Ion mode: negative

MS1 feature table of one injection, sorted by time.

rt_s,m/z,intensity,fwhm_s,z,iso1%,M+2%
1124,202.926,3.0e0,4,-,-,-
1124,412.750,2.0e0,3,-,-,-
1125,146.903,5.1e0,4,-,-,-
1125,176.846,3.0e0,4,-,-,-
1125,218.871,1.7e1,8,-,-,-
1125,129.886,8.1e0,8,-,-,-
1125,191.935,4.1e0,6,-,-,-
1126,162.890,1.1e1,6,-,-,-
1126,118.998,9.1e0,5,-,-,-
1126,307.859,1.6e1,9,-,-,-
1126,497.748,2.0e0,3,-,-,-
1127,134.992,1.4e1,7,-,-,-
1127,105.937,5.8e0,2,-,-,-
1127,642.656,3.0e0,5,-,-,-
1128,206.978,2.3e1,26,-,-,-
1128,116.930,1.6e1,23,-,-,-
1129,455.779,2.0e0,3,-,-,-
1129,162.934,6.1e0,8,-,-,-
1129,562.688,3.0e0,5,-,-,-
1131,656.699,4.1e0,3,-,-,-
1131,620.051,3.0e0,5,-,-,-
1132,217.863,1.9e1,5,-,-,-
1132,145.934,1.2e1,7,-,-,-
1132,629.684,2.0e0,4,-,-,-
1132,183.020,2.0e1,9,-,-,-
1132,307.862,1.0e1,5,-,-,-
1132,530.722,2.0e0,5,-,-,-
1133,556.672,2.0e0,4,-,-,-
1133,146.940,2.3e1,5,-,-,-
1133,229.025,9.7e0,4,-,-,-
1133,352.848,9.1e0,4,-,-,-
1133,115.924,6.1e0,4,-,-,-
1134,344.863,3.6e0,4,-,-,-
1134,234.923,6.1e0,6,-,-,-
1134,158.898,5.1e0,4,-,-,-
1135,103.920,1.6e1,6,-,-,-
1135,104.934,3.1e0,4,-,-,-
1136,116.929,1.6e1,7,-,-,-
1136,217.865,1.6e1,6,-,-,-
1136,118.997,1.1e1,5,-,-,-
1136,157.932,2.0e0,5,-,-,-
1137,101.945,6.1e0,5,-,-,-
1137,252.844,4.1e0,4,-,-,-
1137,482.736,2.0e0,5,-,-,-
1137,229.015,4.1e0,3,-,-,-
1137,114.950,3.0e0,5,-,-,-
1138,569.689,2.0e0,3,-,-,-
1138,134.991,1.5e1,6,-,-,-
1138,105.937,5.1e0,4,-,-,-
1138,174.966,3.0e0,3,-,-,-
1139,178.977,1.1e1,6,-,-,-
1139,130.946,6.1e0,6,-,-,-
1139,115.920,4.1e0,12,-,-,-
1140,162.985,2.0e1,5,-,-,-
1140,145.928,1.0e1,8,-,-,-
1140,379.788,6.1e0,7,-,-,-
1140,190.933,2.2e1,3,-,-,-
1140,118.994,1.5e1,8,-,-,-
1141,183.017,2.2e1,7,-,-,-
1141,263.876,1.1e1,5,-,-,-
1141,103.919,9.1e0,6,-,-,-
1141,761.659,3.0e0,4,-,-,-
1142,217.860,1.5e1,5,-,-,-
1142,145.938,1.2e1,5,-,-,-
1142,620.011,3.0e0,8,-,-,-
1142,174.876,1.2e1,3,-,-,-
1142,340.809,2.0e0,6,-,-,-
1142,168.889,2.0e0,5,-,-,-
1143,350.863,3.0e0,4,-,-,-
1143,469.797,1.4e1,5,-,-,-
1145,401.834,2.0e0,4,-,-,-
1146,114.946,5.1e0,5,-,-,-
1147,496.704,3.0e0,4,-,-,-
1147,262.858,1.4e1,5,-,-,-
1147,105.936,5.1e0,9,-,-,-
1147,510.741,3.0e0,4,-,-,-
1148,190.929,1.9e1,6,-,-,-
1148,219.869,5.1e0,3,-,-,-
1148,159.890,8.4e0,5,-,-,-
1148,147.894,3.4e0,8,-,-,-
1149,146.894,8.4e0,9,-,-,-
1150,465.822,2.0e0,4,-,-,-
1150,421.757,2.0e0,3,-,-,-
1151,173.868,1.4e1,4,-,-,-
1151,105.941,7.1e0,5,-,-,-
1151,176.864,6.1e0,4,-,-,-
1152,162.838,2.0e0,5,-,-,-
1152,117.938,5.1e0,5,-,-,-
1152,366.829,2.0e0,3,-,-,-
1153,152.901,8.1e0,2,-,-,-
1153,100.952,7.1e0,3,-,-,-
1153,374.807,2.0e0,4,-,-,-
1153,364.814,3.0e0,4,-,-,-
1154,104.926,4.1e0,3,-,-,-
1154,134.987,1.5e1,10,-,-,-
1155,469.798,5.3e0,5,-,-,-
1155,207.925,3.0e0,4,-,-,-
1155,182.964,3.0e0,4,-,-,-
1155,128.897,2.0e0,5,-,-,-
1155,116.932,1.6e1,14,-,-,-
1155,145.924,1.3e1,4,-,-,-
1156,144.940,3.0e0,4,-,-,-
1156,162.894,1.4e1,5,-,-,-
1157,165.922,5.1e0,4,-,-,-
1157,183.019,1.7e1,7,-,-,-
1157,103.921,1.2e1,7,-,-,-
1158,170.875,4.1e0,4,-,-,-
1158,172.877,3.0e0,5,-,-,-
1159,112.989,4.1e0,6,-,-,-
1159,118.933,3.0e0,4,-,-,-
1159,147.890,3.0e0,5,-,-,-
1159,174.883,1.3e1,6,-,-,-
1159,145.934,1.2e1,3,-,-,-
1159,187.864,3.0e0,5,-,-,-
1159,114.944,2.0e0,10,-,-,-
1160,335.797,3.0e0,4,-,-,-
1161,190.930,1.7e1,9,-,-,-
1161,118.994,1.1e1,8,-,-,-
1162,162.980,2.0e1,5,-,-,-
1162,117.933,6.1e0,4,-,-,-
1162,105.935,5.1e0,4,-,-,-
1162,150.918,4.1e0,5,-,-,-
1164,115.928,4.1e0,3,-,-,-
1164,250.839,3.0e0,4,-,-,-
1164,118.945,6.1e0,5,-,-,-
1165,116.928,1.8e1,6,-,-,-
1165,159.893,1.1e1,5,-,-,-
1165,146.892,6.1e0,3,-,-,-
1165,136.907,3.0e0,5,-,-,-
1166,190.931,1.3e1,3,-,-,-
1167,128.939,4.1e0,4,-,-,-
1168,160.895,1.1e1,6,-,-,-
